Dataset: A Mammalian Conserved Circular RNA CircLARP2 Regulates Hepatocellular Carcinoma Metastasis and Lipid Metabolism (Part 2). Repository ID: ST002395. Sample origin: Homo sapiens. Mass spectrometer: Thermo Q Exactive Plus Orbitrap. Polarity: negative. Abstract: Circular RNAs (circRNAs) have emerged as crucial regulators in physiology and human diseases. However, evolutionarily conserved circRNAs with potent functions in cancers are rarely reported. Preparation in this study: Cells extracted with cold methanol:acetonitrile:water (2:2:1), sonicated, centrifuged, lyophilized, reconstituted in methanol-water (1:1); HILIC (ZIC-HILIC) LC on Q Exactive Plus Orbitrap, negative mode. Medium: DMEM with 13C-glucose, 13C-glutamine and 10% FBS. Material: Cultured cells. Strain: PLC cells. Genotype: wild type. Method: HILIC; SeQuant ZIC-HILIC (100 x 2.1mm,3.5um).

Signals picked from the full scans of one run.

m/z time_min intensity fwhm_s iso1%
186.038 0.59 1.4e6 1 -
102.957 0.59 8.8e6 1 -
104.954 0.59 3.2e6 1 -
170.944 0.59 2.4e6 1 -
298.990 0.59 1.6e6 1 -
132.868 0.60 2.0e7 2 -
346.920 0.60 1.4e6 1 -
134.865 0.60 2.0e7 1 -
268.801 0.60 1.9e7 1 -
270.798 0.60 1.2e7 1 -
231.003 0.60 1.2e7 1 -
266.804 0.60 1.2e7 1 -
209.021 0.60 1.0e7 2 -
168.043 0.60 9.9e6 3 4
133.052 0.60 7.4e6 1 -
150.078 0.60 6.0e6 2 -
136.863 0.60 5.6e6 2 -
215.033 0.60 5.5e6 2 7
152.883 0.60 4.8e6 1 -
210.842 0.60 4.8e6 1 -
288.962 0.60 4.5e6 1 -
124.007 0.60 4.5e6 3 -
173.044 0.60 4.1e6 2 -
272.795 0.60 4.1e6 1 -
233.000 0.60 3.9e6 1 -
326.759 0.60 3.7e6 1 -
208.845 0.60 3.7e6 1 -
211.018 0.60 3.5e6 2 -
328.757 0.60 3.4e6 1 -
290.959 0.60 3.2e6 1 -
218.035 0.60 3.1e6 3 5
228.996 0.60 2.4e6 1 -
212.839 0.60 2.2e6 1 -
324.762 0.60 2.1e6 1 -
207.014 0.60 1.7e6 2 -
284.775 0.60 1.6e6 1 -
154.881 0.60 1.6e6 1 -
230.000 0.60 1.5e6 1 -
330.754 0.60 1.5e6 1 -
131.045 0.60 1.4e6 2 -
348.917 0.60 1.4e6 1 -
147.049 0.60 1.3e6 3 -
225.986 0.60 1.3e6 1 24
204.004 0.60 1.3e6 2 20
169.834 0.60 1.3e6 1 -
406.876 0.60 1.3e6 1 -
208.018 0.60 1.2e6 2 -
333.059 0.60 1.2e6 4 14
181.966 0.60 1.2e6 1 -
151.062 0.61 5.1e7 2 -
149.056 0.61 9.1e6 2 -
136.043 0.61 6.3e6 3 -
150.059 0.61 6.3e6 2 -
146.046 0.61 5.4e6 3 -
106.069 0.61 4.8e6 2 -
148.052 0.61 3.3e6 1 -
105.066 0.61 1.2e6 2 -
134.047 0.61 2.0e7 2 -
135.050 0.61 6.0e6 2 -
136.054 0.61 1.5e6 2 -
208.065 0.61 1.3e6 3 9
430.097 0.62 2.1e6 4 18
264.086 0.62 1.3e6 2 -
197.808 0.64 1.4e8 5 -
199.805 0.64 6.7e7 5 2
307.083 0.64 3.4e7 2 34
302.066 0.64 9.5e6 2 21
306.079 0.64 3.7e6 2 -
305.076 0.64 3.6e6 2 -
304.073 0.64 3.1e6 2 -
148.052 0.64 2.8e6 2 -
196.811 0.64 2.7e6 5 -
306.070 0.64 1.2e6 2 -
287.066 0.64 1.8e7 2 3
272.090 0.64 7.3e6 2 31
284.055 0.64 6.4e6 2 -
286.062 0.64 6.2e6 2 -
251.089 0.64 4.8e6 2 3
285.059 0.64 4.7e6 2 -
135.031 0.64 4.6e6 2 -
282.049 0.64 3.7e6 2 -
279.039 0.64 3.7e6 2 21
287.101 0.64 2.8e6 2 32
110.985 0.64 2.3e6 5 -
126.905 0.64 2.3e6 2 -
194.096 0.64 2.2e6 2 -
286.053 0.64 2.1e6 2 -
288.059 0.64 2.1e6 2 -
248.079 0.64 2.0e6 2 -
224.803 0.64 1.9e6 2 -
250.086 0.64 1.8e6 2 -
267.073 0.64 1.8e6 2 -
336.069 0.64 1.7e6 5 -
283.052 0.64 1.5e6 2 -
281.045 0.64 1.4e6 1 -
136.034 0.64 1.4e6 3 -
114.030 0.64 1.4e6 4 -
243.062 0.64 1.3e6 2 25
249.082 0.64 1.3e6 2 -
282.084 0.64 1.3e6 2 21
